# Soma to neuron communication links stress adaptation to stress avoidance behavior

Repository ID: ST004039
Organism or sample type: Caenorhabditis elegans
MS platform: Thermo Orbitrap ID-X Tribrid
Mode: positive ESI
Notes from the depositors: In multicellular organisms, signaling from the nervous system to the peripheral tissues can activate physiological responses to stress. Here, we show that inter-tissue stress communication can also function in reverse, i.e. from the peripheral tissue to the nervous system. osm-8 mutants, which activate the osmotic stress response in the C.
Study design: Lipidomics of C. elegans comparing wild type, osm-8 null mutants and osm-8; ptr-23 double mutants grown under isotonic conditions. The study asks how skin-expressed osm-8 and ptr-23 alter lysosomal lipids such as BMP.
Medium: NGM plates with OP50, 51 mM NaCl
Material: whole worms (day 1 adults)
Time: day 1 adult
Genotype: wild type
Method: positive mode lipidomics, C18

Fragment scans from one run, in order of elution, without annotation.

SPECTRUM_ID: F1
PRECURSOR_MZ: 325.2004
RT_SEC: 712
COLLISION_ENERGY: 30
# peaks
86.0321 [76%]; 123.0805 [100%]; 127.0292 [76%]; 194.0349 [65%]; 208.8966 [91%]
313.2938 [90%]
//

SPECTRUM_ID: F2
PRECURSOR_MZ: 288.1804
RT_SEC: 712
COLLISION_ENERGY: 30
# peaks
73.4202 [48%]; 75.8024 [53%]; 92.5289 [52%]; 102.4531 [53%]; 106.0864 [100%]
143.0692 [49%]
//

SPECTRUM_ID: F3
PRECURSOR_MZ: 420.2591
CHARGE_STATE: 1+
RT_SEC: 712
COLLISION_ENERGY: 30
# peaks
120.6925 [91%]; 144.7778 [91%]; 174.3788 [99%]; 247.3749 [91%]; 289.3810 [100%]
382.2427 [100%]
//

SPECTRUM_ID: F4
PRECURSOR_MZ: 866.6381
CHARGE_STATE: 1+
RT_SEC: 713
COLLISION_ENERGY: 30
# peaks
184.0729 [100%]; 217.0681 [2%]; 359.1898 [2%]; 571.2071 [2%]; 808.5807 [5%]
826.3900 [2%]
//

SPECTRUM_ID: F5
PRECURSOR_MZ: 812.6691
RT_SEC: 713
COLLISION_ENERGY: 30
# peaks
86.0962 [4%]; 184.0731 [100%]; 185.0764 [25%]; 186.0775 [10%]
//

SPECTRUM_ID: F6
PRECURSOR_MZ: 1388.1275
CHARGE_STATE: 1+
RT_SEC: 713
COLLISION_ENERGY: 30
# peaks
146.9813 [82%]; 179.8808 [80%]; 227.0594 [75%]; 232.1203 [79%]; 259.8429 [75%]
281.3384 [79%]; 299.2007 [93%]; 459.4930 [80%]; 500.9641 [93%]; 513.2745 [73%]
517.6934 [81%]; 605.6212 [89%]; 606.8826 [77%]; 620.1651 [89%]; 732.3744 [79%]
755.5683 [94%]; 775.5940 [90%]; 881.1343 [76%]; 1135.6348 [100%]; 1142.9438 [82%]
1174.3357 [83%]; 1234.9116 [80%]
//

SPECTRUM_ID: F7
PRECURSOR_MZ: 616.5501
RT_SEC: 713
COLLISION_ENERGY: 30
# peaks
113.0597 [100%]; 129.1371 [61%]; 130.8819 [58%]; 340.0044 [53%]; 544.7360 [57%]
//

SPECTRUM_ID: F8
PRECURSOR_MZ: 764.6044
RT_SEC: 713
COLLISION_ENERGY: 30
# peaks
86.0963 [11%]; 146.9819 [19%]; 184.0730 [100%]; 288.9759 [12%]; 293.1900 [11%]
344.8287 [12%]; 382.1791 [10%]; 623.5089 [13%]
//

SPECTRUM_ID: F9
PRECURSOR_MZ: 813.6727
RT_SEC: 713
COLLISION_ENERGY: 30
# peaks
86.0963 [4%]; 184.0731 [100%]; 185.0766 [33%]; 186.0776 [20%]
//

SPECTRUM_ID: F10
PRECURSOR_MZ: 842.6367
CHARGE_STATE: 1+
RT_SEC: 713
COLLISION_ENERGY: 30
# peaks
88.4352 [7%]; 184.0732 [100%]; 221.0772 [7%]; 784.5767 [9%]
//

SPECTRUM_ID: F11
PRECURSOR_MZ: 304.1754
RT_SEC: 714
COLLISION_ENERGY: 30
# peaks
74.3749 [94%]; 96.7044 [96%]; 109.0052 [100%]; 116.1738 [94%]
//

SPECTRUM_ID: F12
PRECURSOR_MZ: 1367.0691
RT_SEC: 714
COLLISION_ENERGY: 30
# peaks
148.0860 [47%]; 184.0727 [100%]; 297.7068 [49%]; 711.6257 [40%]
//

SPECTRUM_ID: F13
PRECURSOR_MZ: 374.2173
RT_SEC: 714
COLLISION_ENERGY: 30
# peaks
69.9223 [87%]; 362.0402 [100%]
//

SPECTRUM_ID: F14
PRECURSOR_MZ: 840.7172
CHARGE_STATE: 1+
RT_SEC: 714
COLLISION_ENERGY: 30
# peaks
184.0728 [100%]; 226.8495 [13%]; 435.4279 [12%]; 613.5255 [14%]; 614.5262 [14%]
//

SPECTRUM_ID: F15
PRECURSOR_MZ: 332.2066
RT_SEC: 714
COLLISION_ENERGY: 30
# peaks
59.7398 [93%]; 63.5976 [93%]; 66.1762 [88%]; 80.0398 [90%]; 109.2777 [100%]
//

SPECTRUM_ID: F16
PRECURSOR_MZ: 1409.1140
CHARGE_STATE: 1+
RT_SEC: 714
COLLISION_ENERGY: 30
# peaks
252.3165 [86%]; 335.8298 [90%]; 608.1435 [90%]; 670.2284 [100%]
//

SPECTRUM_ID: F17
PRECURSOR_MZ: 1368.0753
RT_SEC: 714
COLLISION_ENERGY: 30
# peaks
147.0276 [100%]; 156.1877 [91%]; 162.8670 [93%]; 184.0758 [89%]; 189.8561 [89%]
//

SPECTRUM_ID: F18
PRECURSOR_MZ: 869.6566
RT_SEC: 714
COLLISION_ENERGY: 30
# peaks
99.9632 [4%]; 100.1032 [4%]; 184.0732 [100%]; 185.0776 [9%]; 201.9960 [4%]
225.9139 [4%]; 300.0158 [12%]
//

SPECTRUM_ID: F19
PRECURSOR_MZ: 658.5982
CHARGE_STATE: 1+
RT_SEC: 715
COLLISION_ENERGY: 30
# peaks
89.0595 [100%]; 133.0860 [100%]; 155.8416 [40%]; 317.9657 [38%]; 319.2136 [46%]
//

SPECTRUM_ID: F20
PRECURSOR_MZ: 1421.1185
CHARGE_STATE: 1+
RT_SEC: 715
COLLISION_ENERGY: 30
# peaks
179.3224 [85%]; 196.2288 [100%]; 1136.9303 [94%]
//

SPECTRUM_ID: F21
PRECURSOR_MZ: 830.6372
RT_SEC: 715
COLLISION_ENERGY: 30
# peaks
93.0700 [2%]; 146.9817 [51%]; 184.0731 [40%]; 341.3057 [7%]; 487.2246 [4%]
575.5093 [3%]; 625.5208 [8%]; 647.5011 [100%]; 647.6430 [3%]; 648.5101 [14%]
771.4951 [30%]; 772.5063 [3%]
//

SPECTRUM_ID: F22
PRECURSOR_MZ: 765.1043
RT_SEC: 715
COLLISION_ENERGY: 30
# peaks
80.8110 [19%]; 103.8110 [20%]; 156.2640 [19%]; 184.0741 [100%]; 376.3545 [21%]
//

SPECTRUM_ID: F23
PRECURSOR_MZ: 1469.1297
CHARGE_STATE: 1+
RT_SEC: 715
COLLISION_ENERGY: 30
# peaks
184.0732 [100%]; 575.5010 [7%]; 613.5240 [11%]; 753.6160 [14%]
//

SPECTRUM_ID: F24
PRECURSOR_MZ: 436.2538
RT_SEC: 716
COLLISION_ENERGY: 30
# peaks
60.4104 [71%]; 89.8240 [76%]; 123.4564 [92%]; 149.0229 [100%]; 215.7074 [88%]
264.4624 [87%]; 282.6245 [76%]; 293.7432 [86%]
//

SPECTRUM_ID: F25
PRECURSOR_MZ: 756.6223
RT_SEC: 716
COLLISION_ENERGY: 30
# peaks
81.0694 [2%]; 86.0964 [5%]; 95.0856 [3%]; 109.1009 [2%]; 184.0730 [100%]
185.0766 [38%]; 186.0774 [25%]; 187.0816 [3%]; 601.5181 [4%]; 614.5190 [6%]
615.5245 [32%]
//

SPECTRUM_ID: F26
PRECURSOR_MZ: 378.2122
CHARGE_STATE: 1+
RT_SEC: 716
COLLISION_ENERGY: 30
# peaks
62.6112 [67%]; 83.2591 [93%]; 99.0443 [100%]; 102.1907 [72%]; 110.7543 [82%]
141.4239 [87%]; 147.2036 [78%]; 215.4495 [86%]; 252.6789 [81%]; 346.4698 [73%]
//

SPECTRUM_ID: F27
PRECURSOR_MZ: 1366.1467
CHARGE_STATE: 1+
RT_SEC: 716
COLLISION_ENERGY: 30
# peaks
164.0383 [79%]; 350.7344 [97%]; 609.6075 [82%]; 679.3048 [100%]
//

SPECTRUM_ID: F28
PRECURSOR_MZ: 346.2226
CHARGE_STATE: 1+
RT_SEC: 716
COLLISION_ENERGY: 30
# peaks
55.6371 [80%]; 56.6762 [74%]; 78.5955 [80%]; 87.7048 [80%]; 130.7925 [73%]
206.4303 [100%]; 214.8858 [91%]; 223.8047 [86%]
//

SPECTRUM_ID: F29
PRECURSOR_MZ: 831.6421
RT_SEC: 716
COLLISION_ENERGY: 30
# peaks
146.9816 [100%]; 184.0730 [37%]; 185.0757 [4%]; 363.7526 [3%]; 446.1563 [3%]
627.5344 [20%]; 647.5046 [5%]; 648.5057 [41%]; 649.5154 [88%]; 772.5009 [11%]
773.5031 [31%]
//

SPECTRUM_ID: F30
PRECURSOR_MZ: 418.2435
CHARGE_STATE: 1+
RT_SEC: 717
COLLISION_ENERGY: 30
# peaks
56.6399 [91%]; 72.7206 [89%]; 76.5478 [100%]; 172.1614 [95%]; 211.2641 [94%]
250.7187 [99%]
//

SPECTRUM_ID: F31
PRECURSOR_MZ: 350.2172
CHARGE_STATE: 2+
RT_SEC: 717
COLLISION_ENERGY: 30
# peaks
73.7898 [91%]; 80.0356 [87%]; 80.5954 [81%]; 85.6658 [79%]; 99.0432 [100%]
143.5558 [72%]; 164.3461 [85%]; 277.8045 [81%]; 443.7257 [80%]
//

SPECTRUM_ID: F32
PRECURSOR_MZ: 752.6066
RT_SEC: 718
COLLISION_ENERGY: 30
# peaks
86.0962 [3%]; 184.0731 [100%]
//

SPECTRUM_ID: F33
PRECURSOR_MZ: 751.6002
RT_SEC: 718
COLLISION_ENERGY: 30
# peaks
86.0963 [3%]; 184.0731 [100%]
//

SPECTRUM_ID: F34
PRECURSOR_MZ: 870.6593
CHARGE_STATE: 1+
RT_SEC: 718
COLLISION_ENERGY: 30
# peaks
93.1152 [7%]; 184.0729 [100%]; 185.0752 [16%]; 283.7956 [8%]; 333.2090 [7%]
404.8439 [6%]; 739.7977 [8%]; 806.9549 [7%]; 812.5981 [10%]
//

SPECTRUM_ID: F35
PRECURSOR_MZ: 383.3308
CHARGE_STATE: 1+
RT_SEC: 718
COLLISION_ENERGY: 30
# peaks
60.6751 [35%]; 103.1751 [31%]; 104.0561 [34%]; 250.2381 [35%]; 375.5058 [38%]
383.3313 [100%]
//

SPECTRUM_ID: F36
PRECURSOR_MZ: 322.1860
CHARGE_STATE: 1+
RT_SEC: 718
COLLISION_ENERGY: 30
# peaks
56.8151 [90%]; 194.7827 [100%]
//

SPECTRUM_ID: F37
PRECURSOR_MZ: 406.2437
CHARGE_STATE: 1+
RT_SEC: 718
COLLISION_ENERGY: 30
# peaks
52.6837 [100%]; 88.4350 [77%]; 117.5422 [98%]
//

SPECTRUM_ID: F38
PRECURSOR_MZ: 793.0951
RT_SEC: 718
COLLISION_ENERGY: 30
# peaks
86.0963 [5%]; 91.0057 [5%]; 154.0221 [5%]; 184.0731 [100%]; 196.2208 [5%]
415.8400 [5%]; 433.1804 [5%]; 533.7883 [5%]; 616.1335 [6%]
//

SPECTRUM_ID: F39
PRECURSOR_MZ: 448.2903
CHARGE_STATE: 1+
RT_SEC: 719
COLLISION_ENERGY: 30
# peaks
68.5459 [89%]; 125.7279 [100%]
//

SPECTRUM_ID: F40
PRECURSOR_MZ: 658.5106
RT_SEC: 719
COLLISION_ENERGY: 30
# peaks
73.8801 [46%]; 73.8851 [39%]; 89.0594 [100%]; 117.1105 [37%]; 133.0852 [63%]
421.4845 [50%]; 479.5119 [43%]
//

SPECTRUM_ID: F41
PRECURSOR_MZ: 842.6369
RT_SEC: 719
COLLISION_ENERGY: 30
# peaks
108.7134 [9%]; 118.3018 [10%]; 166.4950 [8%]; 184.0728 [100%]; 256.0537 [8%]
566.8307 [9%]
//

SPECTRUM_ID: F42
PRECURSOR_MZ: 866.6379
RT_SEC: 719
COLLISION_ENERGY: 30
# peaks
101.7013 [19%]; 108.3671 [22%]; 167.3513 [18%]; 184.0717 [100%]; 665.0247 [24%]
//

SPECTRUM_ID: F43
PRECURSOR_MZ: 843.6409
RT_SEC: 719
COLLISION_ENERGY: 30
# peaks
146.9812 [80%]; 184.0721 [44%]; 200.1797 [10%]; 312.9709 [10%]; 490.3026 [9%]
602.6927 [9%]; 639.5286 [21%]; 661.5193 [100%]; 785.5173 [31%]
//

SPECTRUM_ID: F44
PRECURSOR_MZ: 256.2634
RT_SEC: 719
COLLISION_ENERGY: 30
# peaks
50.1628 [21%]; 52.6592 [30%]; 55.3015 [20%]; 63.7320 [26%]; 85.0022 [21%]
100.6678 [20%]; 136.2930 [22%]; 164.5562 [23%]; 256.2638 [100%]
//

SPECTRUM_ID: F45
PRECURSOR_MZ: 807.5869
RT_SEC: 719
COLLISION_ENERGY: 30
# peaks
86.0963 [6%]; 146.9813 [5%]; 184.0730 [100%]; 591.5333 [5%]; 624.5056 [3%]
//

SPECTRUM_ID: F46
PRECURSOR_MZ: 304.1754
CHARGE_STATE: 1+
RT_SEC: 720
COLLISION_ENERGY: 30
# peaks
53.9199 [80%]; 69.0903 [94%]; 114.9230 [86%]; 169.1318 [100%]
//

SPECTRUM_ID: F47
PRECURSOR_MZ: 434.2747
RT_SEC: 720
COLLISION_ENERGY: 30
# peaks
53.0622 [90%]; 59.0671 [79%]; 64.0395 [86%]; 64.9435 [90%]; 72.9636 [79%]
75.0627 [85%]; 80.8850 [77%]; 85.9197 [78%]; 104.0739 [88%]; 111.0697 [79%]
119.8702 [84%]; 132.0267 [91%]; 136.0068 [78%]; 137.9854 [79%]; 138.9094 [87%]
142.8714 [79%]; 164.9195 [90%]; 203.8663 [100%]; 214.9044 [84%]; 313.8749 [79%]
338.1560 [86%]; 421.3050 [81%]
//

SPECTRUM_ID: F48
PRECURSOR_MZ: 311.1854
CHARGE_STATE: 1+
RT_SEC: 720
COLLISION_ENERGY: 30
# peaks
115.3234 [98%]; 161.4440 [100%]
//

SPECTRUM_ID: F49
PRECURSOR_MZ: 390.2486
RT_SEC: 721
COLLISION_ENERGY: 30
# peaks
59.4025 [14%]; 70.4813 [14%]; 77.7327 [15%]; 80.5664 [13%]; 135.2463 [16%]
149.0231 [100%]; 220.8368 [14%]; 357.0507 [14%]
//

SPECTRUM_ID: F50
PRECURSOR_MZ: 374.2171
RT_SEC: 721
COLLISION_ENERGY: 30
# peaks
130.8471 [100%]; 183.0726 [82%]; 307.6798 [79%]
//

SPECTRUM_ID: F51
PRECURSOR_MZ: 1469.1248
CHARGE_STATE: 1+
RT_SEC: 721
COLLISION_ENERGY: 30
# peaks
184.0728 [100%]; 294.0217 [14%]; 803.4143 [18%]
//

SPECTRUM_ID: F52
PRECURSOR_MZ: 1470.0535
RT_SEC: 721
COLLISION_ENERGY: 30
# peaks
184.0726 [100%]; 299.7872 [15%]; 300.7991 [14%]; 575.5024 [43%]; 587.5108 [31%]
601.5176 [54%]; 613.5197 [48%]; 752.5490 [15%]
//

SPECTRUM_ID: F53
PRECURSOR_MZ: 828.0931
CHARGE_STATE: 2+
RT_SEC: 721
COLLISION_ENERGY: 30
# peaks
152.7777 [9%]; 184.0730 [100%]; 185.0764 [15%]; 186.0788 [10%]; 257.5652 [7%]
649.5226 [10%]; 899.6250 [8%]
//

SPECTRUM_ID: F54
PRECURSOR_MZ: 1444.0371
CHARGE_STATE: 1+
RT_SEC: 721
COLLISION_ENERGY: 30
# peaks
575.5059 [100%]; 576.5026 [74%]; 587.5043 [90%]; 588.5052 [64%]
//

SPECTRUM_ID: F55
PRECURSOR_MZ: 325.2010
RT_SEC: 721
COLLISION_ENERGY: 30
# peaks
106.2655 [99%]; 155.0517 [99%]; 238.1011 [96%]; 273.5786 [100%]
//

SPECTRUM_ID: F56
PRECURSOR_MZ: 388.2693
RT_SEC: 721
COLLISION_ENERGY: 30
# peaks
56.3879 [91%]; 58.5322 [99%]; 59.3548 [100%]; 66.5460 [91%]; 93.9778 [77%]
96.4828 [84%]; 102.5090 [79%]; 277.1538 [90%]
//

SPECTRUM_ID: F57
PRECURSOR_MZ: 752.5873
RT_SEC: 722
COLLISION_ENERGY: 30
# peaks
86.0965 [2%]; 184.0730 [100%]
//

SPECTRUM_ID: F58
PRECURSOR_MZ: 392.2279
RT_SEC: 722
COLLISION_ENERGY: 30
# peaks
149.0231 [100%]; 150.0265 [24%]; 167.0348 [10%]; 335.7571 [10%]
//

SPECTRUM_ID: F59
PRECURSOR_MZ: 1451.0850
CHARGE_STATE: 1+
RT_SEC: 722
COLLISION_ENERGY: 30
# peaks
164.8821 [7%]; 184.0733 [100%]; 327.8210 [6%]; 337.1040 [6%]; 404.4656 [7%]
773.5934 [7%]
//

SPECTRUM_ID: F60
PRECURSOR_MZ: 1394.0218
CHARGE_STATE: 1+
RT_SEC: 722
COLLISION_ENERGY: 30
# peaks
187.6342 [10%]; 537.4867 [86%]; 575.5040 [100%]
//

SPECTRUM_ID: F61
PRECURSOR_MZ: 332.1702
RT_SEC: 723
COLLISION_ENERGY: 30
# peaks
62.9408 [86%]; 66.9430 [90%]; 87.9067 [100%]; 117.8533 [88%]; 277.9049 [90%]
//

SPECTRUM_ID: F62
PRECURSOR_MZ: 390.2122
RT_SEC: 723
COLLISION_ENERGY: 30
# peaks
54.9293 [25%]; 90.9483 [21%]; 149.0234 [100%]; 149.0696 [18%]; 379.9115 [23%]
//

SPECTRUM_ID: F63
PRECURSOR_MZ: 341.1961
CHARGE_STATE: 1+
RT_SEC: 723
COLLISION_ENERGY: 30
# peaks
50.6208 [76%]; 59.9364 [84%]; 67.7440 [76%]; 96.3717 [73%]; 97.5924 [87%]
162.5809 [88%]; 269.3717 [100%]; 305.5181 [90%]
//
